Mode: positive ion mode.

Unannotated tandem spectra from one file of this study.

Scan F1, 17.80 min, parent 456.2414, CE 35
148.045; 798 | 237.169; 740 | 251.116; 1033 | 255.181; 1229 | 259.176; 1256 | 263.169; 638 | 263.186; 1202 | 273.173; 1003 | 273.192; 1943 | 280.105; 1228 | 281.178; 2288 | 281.198; 3848 | 291.203; 665 | 299.187; 5254 | 299.209; 10000 | 300.191; 657 | 300.213; 1344 | 315.187; 712 | 317.197; 5117 | 317.221; 9712 | 318.224; 1029 | 331.182; 763 | 333.173; 1783 | 333.199; 3169 | 335.232; 789 | 349.167; 730 | 349.194; 1328 | 351.182; 3215 | 351.210; 5811 | 352.214; 733 | 410.250; 714 | 420.235; 612 | 438.184; 839 | 438.208; 8867 | 439.193; 1785 | 439.246; 2250

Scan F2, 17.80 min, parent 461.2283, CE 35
135.046; 536 | 143.051; 1011 | 144.104; 728 | 159.047; 605 | 162.115; 886 | 171.047; 1350 | 173.063; 1089 | 175.079; 889 | 179.088; 307 | 202.050; 1660 | 202.062; 4141 | 202.100; 495 | 202.112; 1407 | 207.096; 551 | 219.057; 1115 | 219.070; 2551 | 285.116; 355 | 286.112; 317 | 300.111; 480 | 300.132; 707 | 303.073; 10000 | 304.077; 1034 | 304.099; 2003 | 318.120; 4021 | 318.143; 7290 | 319.147; 618 | 332.134; 561 | 332.159; 1026 | 401.094; 497 | 401.126; 970 | 402.135; 2402 | 402.196; 851 | 403.138; 1155 | 403.173; 2009 | 433.202; 847 | 433.240; 1239

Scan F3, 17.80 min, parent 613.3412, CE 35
613.340; 10000

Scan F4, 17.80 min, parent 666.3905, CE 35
279.151; 328 | 309.200; 333 | 323.180; 301 | 353.228; 334 | 367.209; 311 | 547.356; 306 | 561.336; 312 | 605.366; 335 | 631.316; 325 | 631.383; 607 | 649.325; 10000 | 650.329; 350 | 650.398; 2085

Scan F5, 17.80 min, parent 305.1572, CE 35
137.060; 428 | 149.060; 752 | 166.086; 4331 | 168.102; 1004 | 180.102; 10000 | 181.105; 826 | 203.070; 746 | 245.084; 1302 | 245.165; 1444 | 246.088; 409 | 247.096; 517 | 261.110; 327 | 265.074; 371 | 276.897; 462 | 281.875; 432 | 283.049; 333 | 283.085; 941 | 283.134; 342 | 287.090; 647 | 287.127; 1064 | 287.164; 425 | 287.177; 699 | 288.122; 878 | 305.157; 991

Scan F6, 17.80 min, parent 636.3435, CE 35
235.108; 457 | 235.123; 1021 | 279.132; 316 | 279.152; 883 | 323.155; 693 | 323.180; 1331 | 367.179; 580 | 367.208; 972 | 411.237; 626 | 455.265; 341 | 499.296; 343 | 517.257; 514 | 517.307; 717 | 573.279; 2074 | 573.336; 3037 | 574.340; 398 | 619.281; 721 | 619.345; 10000 | 619.394; 681 | 620.284; 764 | 620.349; 1053

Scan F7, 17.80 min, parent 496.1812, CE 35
203.075; 601 | 204.078; 673 | 221.072; 385 | 221.086; 889 | 320.135; 844 | 320.159; 1458 | 379.115; 10000 | 379.140; 418 | 380.088; 564 | 380.119; 1019 | 478.198; 677 | 478.242; 1023

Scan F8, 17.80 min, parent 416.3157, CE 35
126.129; 489 | 133.088; 585 | 145.103; 405 | 211.153; 774 | 240.095; 1943 | 240.111; 4528 | 241.056; 464 | 241.114; 593 | 253.165; 304 | 271.158; 724 | 271.177; 1301 | 301.082; 764 | 328.273; 965 | 342.263; 1039 | 342.290; 1870 | 343.297; 889 | 344.279; 5507 | 344.306; 10000 | 345.282; 800 | 345.309; 1458 | 357.073; 482 | 371.090; 527 | 398.080; 766 | 399.054; 625 | 399.087; 1224 | 399.168; 982 | 399.201; 1730 | 399.235; 478

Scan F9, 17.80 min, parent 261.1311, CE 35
137.063; 2664 | 201.086; 542 | 201.097; 590 | 215.100; 806 | 215.113; 1050 | 216.096; 560 | 216.107; 978 | 217.111; 646 | 219.108; 602 | 229.079; 636 | 233.075; 578 | 233.088; 714 | 233.099; 2242 | 233.113; 2288 | 237.876; 663 | 237.889; 1542 | 237.901; 9785 | 237.916; 10000 | 238.022; 676 | 239.014; 4880 | 243.057; 861 | 243.073; 946 | 243.094; 4297 | 243.109; 3879 | 243.130; 2673 | 243.146; 2279 | 243.166; 710 | 243.182; 587 | 244.089; 875 | 244.125; 1000 | 251.108; 847 | 251.125; 750 | 255.911; 5010 | 255.928; 4993 | 257.098; 567 | 257.114; 536

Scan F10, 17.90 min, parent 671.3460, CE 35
613.369; 10000 | 613.418; 559

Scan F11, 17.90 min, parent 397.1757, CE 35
351.182; 10000 | 351.204; 529

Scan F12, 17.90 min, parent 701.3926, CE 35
701.345; 10000

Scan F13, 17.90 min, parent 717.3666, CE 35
717.231; 210 | 717.404; 10000 | 717.466; 630

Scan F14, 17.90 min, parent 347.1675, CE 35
171.105; 1959 | 178.228; 547 | 289.071; 346 | 289.092; 1901 | 313.115; 330 | 318.150; 5220 | 318.174; 10000 | 318.676; 2678 | 329.146; 430 | 329.184; 1804 | 329.217; 1586 | 337.691; 2705 | 338.190; 1300

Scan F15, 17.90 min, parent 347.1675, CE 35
171.105; 2715 | 178.226; 735 | 226.114; 323 | 229.805; 332 | 243.991; 300 | 259.828; 387 | 289.072; 1587 | 289.092; 2793 | 289.115; 342 | 291.127; 337 | 300.758; 365 | 313.113; 1240 | 318.150; 5068 | 318.175; 10000 | 318.654; 552 | 318.676; 2391 | 321.054; 357 | 329.146; 1702 | 329.184; 2769 | 329.219; 1733 | 337.664; 1802 | 337.691; 670 | 337.880; 391

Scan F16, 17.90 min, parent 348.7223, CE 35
340.227; 10000

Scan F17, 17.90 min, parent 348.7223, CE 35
340.284; 10000

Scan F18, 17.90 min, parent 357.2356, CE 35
340.220; 6885 | 340.241; 377 | 341.223; 355 | 348.706; 5806 | 348.734; 10000 | 348.756; 526 | 349.235; 827

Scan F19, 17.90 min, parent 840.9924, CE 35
486.303; 422 | 526.297; 395 | 543.324; 1162 | 656.409; 679 | 668.396; 1017 | 668.893; 1603 | 669.392; 945 | 677.401; 10000 | 677.903; 6597 | 678.404; 1818 | 699.378; 503 | 734.916; 526 | 735.415; 354 | 753.427; 361 | 770.451; 1223 | 771.456; 450 | 818.978; 607 | 819.481; 499 | 823.474; 428 | 823.974; 357 | 831.985; 1097 | 832.481; 1862 | 832.981; 1038

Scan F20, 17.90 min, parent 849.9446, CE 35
274.092; 3855 | 292.102; 1272 | 366.139; 559 | 428.250; 488 | 567.996; 2450 | 568.330; 3010 | 568.664; 1438 | 568.998; 550 | 587.003; 894 | 587.338; 603 | 621.322; 969 | 621.823; 570 | 657.235; 841 | 685.886; 689 | 686.138; 653 | 686.384; 496 | 695.382; 612 | 703.895; 4841 | 704.397; 3203 | 704.897; 1652 | 736.407; 4341 | 736.657; 7808 | 736.907; 10000 | 737.158; 5957 | 737.409; 2737 | 737.660; 977 | 753.428; 830 | 753.933; 938 | 771.432; 716 | 776.920; 1008 | 777.170; 2981 | 777.420; 4175 | 777.670; 3513 | 777.923; 1544 | 839.122; 782 | 839.460; 1053

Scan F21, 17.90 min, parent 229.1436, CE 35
85.030; 10000 | 86.034; 4416 | 114.069; 1932 | 117.088; 1570 | 142.090; 4220 | 151.043; 1664 | 169.127; 7512 | 173.100; 1499 | 182.032; 2033 | 183.112; 3649 | 183.122; 5189 | 185.137; 1372 | 187.070; 1919 | 187.081; 1999 | 201.061; 1645 | 201.085; 2967 | 201.097; 3546 | 201.121; 1712 | 201.133; 2160 | 202.025; 2090 | 206.008; 1907 | 206.044; 1910 | 207.004; 2149 | 207.016; 2242 | 207.028; 3019 | 210.143; 1401 | 211.067; 2156 | 211.081; 2728 | 211.105; 3047 | 211.127; 6386 | 211.140; 7427 | 211.154; 1675 | 212.133; 1391 | 217.079; 1641 | 224.016; 1990 | 224.030; 1766

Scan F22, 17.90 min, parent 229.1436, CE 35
85.030; 10000 | 86.033; 4148 | 98.106; 1212 | 142.090; 3497 | 169.127; 6137 | 183.085; 1469 | 183.111; 4454 | 183.122; 5270 | 187.081; 1675 | 187.117; 1344 | 197.065; 1770 | 201.085; 2416 | 201.097; 2990 | 201.122; 1900 | 201.133; 2392 | 202.012; 1378 | 202.024; 1689 | 202.091; 1193 | 206.008; 1644 | 206.033; 1485 | 206.045; 1689 | 206.992; 1448 | 207.004; 2422 | 207.016; 1710 | 207.027; 2341 | 210.143; 1243 | 211.068; 1962 | 211.082; 2328 | 211.105; 3143 | 211.127; 4904 | 211.140; 5306 | 211.154; 1795 | 212.098; 1446 | 212.122; 1645 | 224.016; 1681 | 224.066; 1263

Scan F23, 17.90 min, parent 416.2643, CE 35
144.104; 443 | 149.135; 1207 | 159.120; 1331 | 173.136; 2478 | 177.131; 1335 | 183.120; 987 | 191.147; 1089 | 201.120; 1439 | 201.132; 740 | 205.127; 449 | 209.158; 551 | 218.073; 652 | 218.086; 1504 | 219.143; 2136 | 220.146; 928 | 237.154; 2257 | 255.149; 1218 | 279.147; 3889 | 280.151; 468 | 280.171; 898 | 291.154; 4697 | 292.157; 477 | 294.187; 568 | 297.178; 10000 | 298.160; 536 | 298.182; 1011 | 321.155; 699 | 321.180; 1238 | 322.183; 612 | 339.165; 425 | 339.191; 773 | 345.117; 584 | 345.145; 1000 | 356.220; 503 | 363.127; 499 | 363.156; 828

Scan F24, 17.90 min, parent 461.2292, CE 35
180.084; 372 | 190.069; 508 | 191.077; 466 | 207.084; 10000 | 208.087; 795 | 208.100; 527 | 227.130; 687 | 289.142; 341 | 306.169; 376 | 318.143; 388 | 402.135; 404 | 402.169; 629 | 415.228; 1074 | 416.228; 324 | 418.228; 311 | 433.202; 9614 | 434.243; 526 | 443.197; 503 | 443.236; 818

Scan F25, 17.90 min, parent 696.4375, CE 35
309.200; 300 | 353.228; 379 | 397.257; 351 | 635.415; 459 | 679.369; 10000 | 680.448; 617

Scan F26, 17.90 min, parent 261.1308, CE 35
157.101; 396 | 175.112; 1588 | 187.112; 10000 | 202.086; 307 | 216.113; 1139 | 219.898; 3108 | 237.908; 3940 | 239.058; 450 | 239.095; 321 | 243.014; 397 | 243.064; 550 | 243.101; 1895 | 243.116; 648 | 243.138; 1534

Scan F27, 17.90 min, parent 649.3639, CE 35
207.127; 1570 | 221.143; 2104 | 235.108; 2067 | 235.123; 4529 | 265.171; 2236 | 279.132; 1787 | 279.151; 3560 | 309.177; 1670 | 309.200; 3140 | 323.155; 2352 | 323.180; 4260 | 353.200; 1631 | 353.228; 2883 | 367.179; 1908 | 367.208; 3271 | 397.257; 2119 | 411.202; 1389 | 411.237; 2329 | 429.249; 1406 | 441.286; 1357 | 455.266; 1743 | 499.295; 1279 | 517.305; 1283 | 543.324; 1599 | 547.302; 2295 | 547.356; 3394 | 561.280; 2137 | 561.336; 3179 | 603.323; 2739 | 603.386; 3943 | 605.302; 2832 | 605.366; 4185 | 631.316; 1703 | 631.383; 10000 | 632.319; 1842 | 632.387; 2644

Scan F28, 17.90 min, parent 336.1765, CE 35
103.040; 1694 | 133.088; 1969 | 144.079; 1283 | 166.093; 2257 | 173.083; 1405 | 177.116; 973 | 187.099; 1831 | 188.096; 1676 | 188.107; 4402 | 195.097; 2620 | 209.100; 1031 | 209.113; 2407 | 210.108; 1812 | 210.121; 4392 | 217.097; 1204 | 217.111; 2979 | 231.112; 2162 | 231.127; 4531 | 232.120; 2542 | 232.135; 5542 | 239.109; 1493 | 239.125; 3220 | 253.124; 1010 | 253.141; 1987 | 254.132; 1008 | 254.149; 2139 | 275.136; 1682 | 275.155; 3340 | 276.163; 1724 | 284.161; 1152 | 285.169; 1663 | 297.170; 1087 | 313.160; 3904 | 313.184; 10000 | 313.662; 1216 | 313.685; 2101

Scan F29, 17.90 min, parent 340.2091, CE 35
102.069; 2163 | 124.082; 1636 | 133.088; 10000 | 134.091; 427 | 146.096; 1060 | 155.102; 3623 | 168.110; 553 | 177.116; 1483 | 178.119; 386 | 195.127; 612 | 221.130; 587 | 222.147; 324 | 239.155; 320 | 243.158; 437 | 265.154; 454 | 265.172; 898 | 283.183; 323 | 296.170; 940 | 296.192; 1779 | 296.693; 589 | 309.177; 334 | 309.200; 611 | 318.182; 553 | 318.206; 1837 | 318.684; 542 | 318.708; 992 | 327.212; 325

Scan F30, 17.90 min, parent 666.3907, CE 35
323.180; 300 | 631.316; 308 | 631.383; 683 | 649.325; 927 | 649.395; 10000 | 649.448; 601 | 650.329; 592 | 650.398; 856
